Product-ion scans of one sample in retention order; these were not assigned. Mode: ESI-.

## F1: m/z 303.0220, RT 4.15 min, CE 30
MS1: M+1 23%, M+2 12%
59.014:91;
100.007:16;
158.961:10;
159.015:100;
161.007:70;
164.037:20;
203.016:90;
243.006:12

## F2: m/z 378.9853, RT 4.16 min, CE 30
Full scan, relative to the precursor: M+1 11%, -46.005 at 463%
59.014:4;
176.973:5;
217.002:44;
220.995:6;
258.961:100;
300.974:23;
318.976:27;
318.994:7

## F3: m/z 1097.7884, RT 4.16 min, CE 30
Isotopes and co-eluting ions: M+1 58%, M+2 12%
1097.794:100;
1097.849:5

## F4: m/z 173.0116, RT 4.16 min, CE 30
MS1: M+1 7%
76.969:100;
136.940:67

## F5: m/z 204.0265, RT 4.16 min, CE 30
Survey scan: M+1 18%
59.013:100;
60.018:52;
61.992:23

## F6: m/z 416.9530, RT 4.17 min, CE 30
59.014:92;
241.000:66;
259.019:34;
274.931:64;
343.188:65;
354.865:53;
354.957:27;
356.977:100;
357.001:27;
387.223:42;
398.976:70;
398.998:28

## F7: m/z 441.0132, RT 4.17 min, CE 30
59.014:4;
155.077:8;
201.026:33;
217.001:100;
359.003:5;
396.930:10

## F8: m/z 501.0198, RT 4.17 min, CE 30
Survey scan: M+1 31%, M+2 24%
201.024:27;
217.003:100;
359.005:9;
359.019:48;
412.916:25;
438.947:20

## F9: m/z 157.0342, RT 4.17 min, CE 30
59.015:100

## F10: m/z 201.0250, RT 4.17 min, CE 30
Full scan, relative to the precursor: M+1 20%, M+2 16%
59.014:100

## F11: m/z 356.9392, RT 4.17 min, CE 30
59.015:100

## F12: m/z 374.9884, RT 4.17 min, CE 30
59.014:11;
173.010:20;
217.002:100;
314.981:6

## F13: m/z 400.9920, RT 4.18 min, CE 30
59.015:8;
318.957:57;
319.006:76;
357.208:100

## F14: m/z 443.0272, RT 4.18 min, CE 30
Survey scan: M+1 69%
59.016:16;
159.018:100;
216.995:70

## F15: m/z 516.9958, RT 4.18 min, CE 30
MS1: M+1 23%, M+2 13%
217.006:86;
374.992:100

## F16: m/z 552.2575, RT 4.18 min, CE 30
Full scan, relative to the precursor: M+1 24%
61.990:5;
217.002:5;
460.219:16;
508.236:100

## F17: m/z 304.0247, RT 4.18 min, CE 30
59.016:24;
61.989:100;
160.015:47;
161.015:40

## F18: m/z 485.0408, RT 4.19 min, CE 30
59.015:7;
201.023:100;
343.037:34;
396.966:9

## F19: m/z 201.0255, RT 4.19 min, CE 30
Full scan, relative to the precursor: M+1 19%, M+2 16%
59.014:100

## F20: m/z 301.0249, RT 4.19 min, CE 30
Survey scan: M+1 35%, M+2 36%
59.015:40;
115.020:9;
159.014:100;
174.964:4;
201.024:63;
241.212:8

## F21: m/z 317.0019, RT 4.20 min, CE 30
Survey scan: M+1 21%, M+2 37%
59.014:61;
115.020:8;
156.981:31;
159.014:100;
173.008:28;
174.994:9;
201.026:10;
216.996:60;
256.979:28;
298.888:6

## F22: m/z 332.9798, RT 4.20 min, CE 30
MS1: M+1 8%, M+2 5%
59.014:68;
130.088:48;
132.983:39;
156.985:53;
174.989:100;
216.977:25;
216.996:62;
217.009:37;
254.947:67;
254.957:60;
272.955:42;
314.972:15

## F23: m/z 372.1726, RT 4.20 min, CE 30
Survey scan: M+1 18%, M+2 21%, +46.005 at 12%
143.077:100;
187.070:23

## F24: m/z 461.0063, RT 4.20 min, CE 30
216.998:59;
318.993:18;
319.005:98;
400.967:100;
400.994:40

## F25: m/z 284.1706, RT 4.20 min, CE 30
59.014:71;
61.990:100;
158.039:44

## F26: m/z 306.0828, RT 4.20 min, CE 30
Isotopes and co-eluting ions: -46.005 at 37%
147.047:100

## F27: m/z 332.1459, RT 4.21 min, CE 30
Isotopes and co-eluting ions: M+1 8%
59.015:8;
61.990:9;
110.021:92;
125.038:49;
130.089:100;
135.018:64

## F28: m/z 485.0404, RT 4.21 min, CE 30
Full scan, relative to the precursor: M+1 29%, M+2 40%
201.023:100;
343.021:22

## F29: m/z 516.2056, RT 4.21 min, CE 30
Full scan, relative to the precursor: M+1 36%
387.159:8;
516.206:100

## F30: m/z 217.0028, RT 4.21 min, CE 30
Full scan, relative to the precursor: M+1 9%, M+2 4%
59.015:100;
112.993:2;
156.983:14;
173.015:2

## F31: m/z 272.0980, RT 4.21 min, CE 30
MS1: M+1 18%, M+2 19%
59.013:10;
130.088:100

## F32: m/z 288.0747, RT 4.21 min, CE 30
59.014:20;
130.084:100;
130.092:40

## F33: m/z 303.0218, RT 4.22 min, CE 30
59.016:100;
138.050:32;
159.006:17;
159.016:52;
161.016:52;
243.011:85

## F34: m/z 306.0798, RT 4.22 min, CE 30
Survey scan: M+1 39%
61.989:65;
72.009:28;
147.044:100

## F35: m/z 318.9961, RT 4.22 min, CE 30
59.015:32;
161.013:58;
176.972:44;
219.022:25;
258.960:100;
258.982:13

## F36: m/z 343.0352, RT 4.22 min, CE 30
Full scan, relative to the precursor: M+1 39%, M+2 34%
59.014:34;
157.036:15;
201.022:100;
283.265:3

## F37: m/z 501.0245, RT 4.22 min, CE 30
201.024:27;
217.006:78;
359.013:100

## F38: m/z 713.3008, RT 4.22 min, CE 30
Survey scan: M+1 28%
153.001:9;
170.997:9;
171.009:3;
485.255:5;
485.288:8;
683.365:3;
713.304:100

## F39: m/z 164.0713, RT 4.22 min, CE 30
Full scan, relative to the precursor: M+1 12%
103.055:100

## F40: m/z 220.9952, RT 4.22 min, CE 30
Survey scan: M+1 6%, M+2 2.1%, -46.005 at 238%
59.014:100;
59.020:37

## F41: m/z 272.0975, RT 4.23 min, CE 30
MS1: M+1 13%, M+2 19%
130.085:100;
210.061:17;
212.074:26

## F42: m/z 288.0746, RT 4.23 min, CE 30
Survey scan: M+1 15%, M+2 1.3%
130.086:100;
226.045:31

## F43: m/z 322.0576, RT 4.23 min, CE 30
105.005:100;
131.018:64

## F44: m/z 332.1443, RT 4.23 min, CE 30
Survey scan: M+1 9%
110.022:36;
130.086:40;
135.023:27;
153.028:100;
153.039:14

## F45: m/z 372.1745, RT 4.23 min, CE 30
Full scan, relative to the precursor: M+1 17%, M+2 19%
59.013:8;
74.027:7;
130.090:20;
143.086:15;
187.074:100

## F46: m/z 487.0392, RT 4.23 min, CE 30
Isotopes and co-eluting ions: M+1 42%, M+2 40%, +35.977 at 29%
203.030:100

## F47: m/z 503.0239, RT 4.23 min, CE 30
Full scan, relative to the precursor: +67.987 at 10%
217.005:100;
402.974:34

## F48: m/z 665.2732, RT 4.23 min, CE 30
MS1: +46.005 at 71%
128.029:18;
171.079:73;
249.057:100;
581.327:38

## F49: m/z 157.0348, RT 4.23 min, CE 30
59.015:100

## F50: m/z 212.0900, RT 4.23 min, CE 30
130.090:100

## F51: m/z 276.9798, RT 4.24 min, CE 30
59.014:39;
198.961:40;
216.951:8;
240.972:61;
258.923:100

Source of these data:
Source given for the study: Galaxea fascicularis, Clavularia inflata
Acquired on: ABI Sciex 6600 TripleTOF
Material: whole coral holobiont
Method: HILIC, negative mode
Time: 72 h
Treatment: control (27 °C)
Run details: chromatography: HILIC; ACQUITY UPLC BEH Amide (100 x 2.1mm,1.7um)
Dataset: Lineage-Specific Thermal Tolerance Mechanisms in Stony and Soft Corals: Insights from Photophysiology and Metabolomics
